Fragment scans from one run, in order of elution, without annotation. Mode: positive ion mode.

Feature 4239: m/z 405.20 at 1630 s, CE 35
387.16/999
205.09/293
288.07/95
187.07/74
201.00/53
369.14/43
159.01/30
173.05/24
300.21/16
385.15/14
340.67/13

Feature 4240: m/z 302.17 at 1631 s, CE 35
293.16/999
284.10/99
255.98/54
234.54/20
157.95/20
139.93/14
285.10/13
147.95/12
295.91/12
111.96/10

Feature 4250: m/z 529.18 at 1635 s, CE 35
337.11/999
512.24/518
511.17/362
320.14/218
483.23/151
319.12/134
295.18/76
338.07/43
355.25/39
252.08/38
302.22/25
292.13/24
278.11/16
308.07/16
266.01/16
494.28/13
310.17/12

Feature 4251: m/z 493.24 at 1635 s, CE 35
475.28/999
300.10/736
318.11/479
174.12/273
282.04/205
155.88/169
457.20/88
439.23/78
176.13/72
158.08/38
266.08/37
421.08/36
248.06/35
336.05/33
462.17/17
483.91/11
194.13/11
284.03/10

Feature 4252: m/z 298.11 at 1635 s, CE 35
165.93/999

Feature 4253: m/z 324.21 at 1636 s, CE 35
268.12/999
212.02/28

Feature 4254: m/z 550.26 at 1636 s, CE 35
253.18/999
421.15/223
297.98/204
236.10/193
166.01/153
531.98/34
475.23/25
164.89/18
176.99/17
488.17/15
505.16/13
347.22/12
476.20/11

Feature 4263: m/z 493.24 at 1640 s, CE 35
475.18/999
300.13/631
318.04/607
174.07/254
282.10/179
155.90/143
336.02/76
439.21/67
176.04/64
457.21/58
421.11/48
158.02/32
266.09/29
212.09/25
248.05/21
216.16/14
320.18/13
218.17/13
429.14/13
484.19/12
403.14/11
447.18/11
193.97/11
140.05/11
246.15/11

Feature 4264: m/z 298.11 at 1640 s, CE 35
165.93/999
280.13/14

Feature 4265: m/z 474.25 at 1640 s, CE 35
302.13/999
456.28/600
369.12/357
399.20/181
197.02/93
381.22/92
341.20/43
169.09/40
342.27/38
378.29/26
438.34/24
371.22/22
285.99/22
441.11/18
325.11/14
327.99/13
430.11/12
400.81/11
361.24/11
343.46/11

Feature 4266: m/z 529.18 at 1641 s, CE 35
337.11/999
512.15/546
320.10/412
511.20/387
483.37/154
319.09/110
338.20/66
295.11/57
278.07/56
252.07/46
355.21/31
482.74/28
302.18/23
292.14/22
276.07/19
500.25/19
266.33/17
494.28/16
519.72/15
441.77/14
308.13/14
293.20/12
310.13/12
470.23/11
424.04/11
440.18/10
291.46/10

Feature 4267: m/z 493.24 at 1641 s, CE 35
476.13/999
319.08/339
301.10/276
300.06/202
174.11/200
485.38/180
318.14/175
155.98/79
283.26/79
406.54/76
282.09/72
440.23/70
458.21/67
299.44/54
175.99/53
331.96/47
429.61/46
477.07/44
471.78/40
175.07/39
387.09/39
422.34/38
347.10/32
337.04/30
484.11/28
248.34/25
249.14/25
158.01/23

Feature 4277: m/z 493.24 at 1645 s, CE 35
475.20/999
300.08/719
318.10/459
174.03/232
282.12/187
155.98/130
457.17/80
176.02/75
439.14/73
336.07/66
484.03/60
248.22/31
266.06/30
428.74/30
447.23/28
420.91/26
346.11/25
216.04/24
157.99/21
331.22/19
338.25/19
246.17/18
168.87/15
448.16/14
419.54/12
405.15/12
218.34/11
435.29/11

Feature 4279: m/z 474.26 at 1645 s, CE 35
302.22/999
456.29/494
369.14/340
399.17/225
197.06/68
381.19/63
341.17/55
430.25/42
371.20/35
286.19/33
342.21/21
284.12/20
343.24/20
438.20/18
169.00/17
465.54/17
268.04/13
361.27/13
377.56/12
384.16/11

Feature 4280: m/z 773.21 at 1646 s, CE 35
611.12/999
303.06/545
465.14/258
627.06/10

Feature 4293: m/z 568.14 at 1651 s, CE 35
550.08/999

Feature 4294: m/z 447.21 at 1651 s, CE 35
429.18/999
340.06/872
218.98/515
201.01/512
411.03/317
358.13/260
210.88/221
183.15/46
229.05/33
312.02/26
251.22/25
393.19/20
155.13/19
398.80/18
382.78/13

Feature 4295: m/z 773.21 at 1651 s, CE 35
611.07/999
303.10/557
465.11/261
627.12/14
449.05/12

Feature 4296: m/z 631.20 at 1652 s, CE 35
469.16/999
307.14/253
468.54/65
613.28/38
414.32/36
598.99/27
593.15/26
619.52/25
466.11/24
587.67/19
612.42/18
565.98/17
550.38/16
614.34/15
433.10/14
595.41/13
508.76/13
289.28/11
577.30/11

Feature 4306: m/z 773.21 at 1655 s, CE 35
611.09/999
303.12/568
465.15/217
627.10/17
447.23/10

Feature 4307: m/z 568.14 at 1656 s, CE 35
550.09/999

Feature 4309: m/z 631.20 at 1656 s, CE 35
469.04/999
307.12/246
451.19/37
521.23/24
613.38/23
612.12/19
534.75/17
318.85/13
473.82/13
502.49/11
289.13/11

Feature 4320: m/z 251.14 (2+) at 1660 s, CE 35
234.06/999
242.12/278
88.88/205
162.88/91
192.11/81
114.98/77
113.96/69
386.16/64
71.90/47
385.30/30
97.88/24
138.03/23
209.18/13
387.21/12

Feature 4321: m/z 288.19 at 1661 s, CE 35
198.94/999
171.02/66
270.13/13

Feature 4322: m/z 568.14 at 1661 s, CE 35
550.10/999

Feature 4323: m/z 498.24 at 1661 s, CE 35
159.90/999
177.01/681
304.15/630
322.01/558
286.03/221
268.16/65
480.37/21
385.46/18
452.26/18
486.58/17
488.88/17
473.01/16
302.10/15
481.48/14
419.81/11

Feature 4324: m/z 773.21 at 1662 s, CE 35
611.12/999
303.05/533
612.10/433
465.06/285
304.11/152
466.09/80
627.16/12

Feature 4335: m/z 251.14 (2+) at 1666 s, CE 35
234.08/999
242.15/411
88.97/205
162.91/103
386.24/95
114.87/82
192.08/79
113.92/73
71.90/48
385.14/36
97.90/30
137.99/24
116.00/13
209.18/13
210.09/11
292.17/10

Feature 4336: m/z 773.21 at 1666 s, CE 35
611.08/999
303.06/568
612.10/401
465.05/249
304.06/121
466.13/78
627.03/17

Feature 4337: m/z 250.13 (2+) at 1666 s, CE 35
241.65/999
385.10/297
114.92/140
209.13/55
291.13/55
97.84/49
411.18/36
386.04/14
274.07/12

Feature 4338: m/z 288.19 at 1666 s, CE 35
198.97/999
170.94/53
270.08/21
279.48/13

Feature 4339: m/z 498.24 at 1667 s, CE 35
159.93/999
304.10/836
321.99/734
176.95/652
286.10/240
268.17/57
480.02/52
452.26/34
324.39/31
438.18/29
411.64/15
410.89/15
348.13/15
264.10/14
365.44/12
427.94/11
467.89/10

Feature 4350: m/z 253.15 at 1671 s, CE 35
236.07/999

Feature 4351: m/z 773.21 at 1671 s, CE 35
611.11/999
303.07/509
612.08/312
465.07/250
304.08/102
466.06/59
627.11/13

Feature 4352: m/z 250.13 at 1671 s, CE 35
241.63/999
114.88/125
97.89/49
209.02/44
232.70/19

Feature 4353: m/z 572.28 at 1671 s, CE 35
253.06/999
251.08/478
443.12/131
236.07/108
457.10/48
442.14/41
554.13/38
290.43/36
497.21/35
378.11/32
531.66/29
187.14/28
562.90/27
495.39/26
396.13/26
525.75/25
564.43/24
252.08/23
425.26/22
507.47/22
380.45/20
234.14/20
164.78/20
506.25/19
411.14/19
426.83/19
385.60/17
508.24/17

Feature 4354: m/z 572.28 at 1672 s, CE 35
253.09/999
556.22/183
236.13/160
445.00/75
535.66/48
427.31/43
217.09/43
250.98/38
493.07/34
553.94/32
485.33/30
254.31/30
458.11/28
564.97/27
255.17/23
252.06/23
441.21/21
557.48/21
472.53/20
238.28/20
417.65/20
389.18/19
499.09/17
469.12/17
542.57/16
177.05/16
412.15/15
487.24/15

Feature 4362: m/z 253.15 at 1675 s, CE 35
236.07/999

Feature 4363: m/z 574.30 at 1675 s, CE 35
253.19/999
236.15/263
555.66/72
552.96/61
484.98/51
360.28/46
528.34/45
444.97/40
565.79/40
411.96/39
491.13/38
501.47/38
353.11/35
476.24/34
494.92/32
529.37/32
417.63/31
489.98/31
536.09/30
496.94/29
554.25/29
255.22/27
545.39/26
492.61/26
231.19/25
394.42/24
509.60/24
378.55/23

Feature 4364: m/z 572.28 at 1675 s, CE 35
253.14/999
251.13/303
235.98/164
443.18/90
554.04/70
442.00/46
396.19/37
539.10/35
513.42/30
455.26/30
381.00/29
271.52/25
505.43/24
410.17/23
165.07/21
528.66/20
482.36/20
324.21/19
492.26/19
379.33/19
428.24/17
307.25/17
298.08/16
526.40/16
299.18/16
207.89/14
527.19/13
554.92/12

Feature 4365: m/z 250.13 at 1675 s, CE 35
241.62/999
115.01/123
209.02/48
97.91/42
232.98/12
206.06/11

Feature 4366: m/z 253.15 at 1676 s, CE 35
237.04/999

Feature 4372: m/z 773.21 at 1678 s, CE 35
611.13/999
303.04/547
465.09/248

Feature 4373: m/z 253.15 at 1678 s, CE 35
236.03/999

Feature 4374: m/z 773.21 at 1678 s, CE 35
612.08/999
613.18/646
303.07/475
304.04/458
611.11/285
466.06/238
465.05/192
305.06/153
467.12/98
628.43/20
447.76/15

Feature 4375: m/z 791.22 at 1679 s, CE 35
773.35/999
627.63/914
605.49/788
726.37/728
482.83/687
661.66/606
644.68/594
662.28/567
774.54/527
547.08/435
599.39/315
538.17/302
293.39/278
754.22/251
320.74/242
347.28/241
629.20/230
471.29/230
466.98/198
545.42/187
755.41/183
432.69/149
658.67/137
611.28/113
511.22/102

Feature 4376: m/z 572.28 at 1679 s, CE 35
253.16/999
251.04/435
236.13/192
553.95/158
539.48/138
555.35/88
481.36/69
442.04/61
530.93/61
505.72/57
498.24/52
197.02/48
443.16/36
549.06/31
524.05/30
547.83/29
554.62/29
223.31/29
396.06/28
496.91/25
510.07/24
489.78/24
165.26/22
234.13/21
462.94/19
475.58/18
509.21/17
551.98/16

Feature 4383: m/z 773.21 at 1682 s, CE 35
611.11/999
303.02/513
465.12/244

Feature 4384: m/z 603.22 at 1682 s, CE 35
411.18/999
394.14/203
585.18/172
557.26/60
586.25/59
295.11/55
187.07/12
429.26/11

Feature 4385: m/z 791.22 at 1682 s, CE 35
772.78/999
645.07/631
415.20/526
759.12/514
760.85/511
628.81/468
547.14/455
652.96/429
359.18/378
331.05/370
471.03/367
782.13/366
774.32/322
350.17/313
773.43/311
320.96/303
660.28/296
659.07/289
685.54/288
303.02/262
432.94/226
529.34/221
603.03/210
482.92/190
636.53/179
502.07/170
683.32/163
244.89/119

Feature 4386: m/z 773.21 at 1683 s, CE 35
612.13/999
613.13/804
303.04/503
304.13/438
611.09/364
466.13/228
305.08/199
465.03/153
467.15/117
449.10/14
628.16/12
629.19/11

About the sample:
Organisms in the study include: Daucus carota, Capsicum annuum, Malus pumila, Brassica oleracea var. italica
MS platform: LTQ-FT (Thermo Fisher Scientific)
Run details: tissue: fruit; organism: Solanum melongena; isolate: KDRI2022_SE62_KP006
Project: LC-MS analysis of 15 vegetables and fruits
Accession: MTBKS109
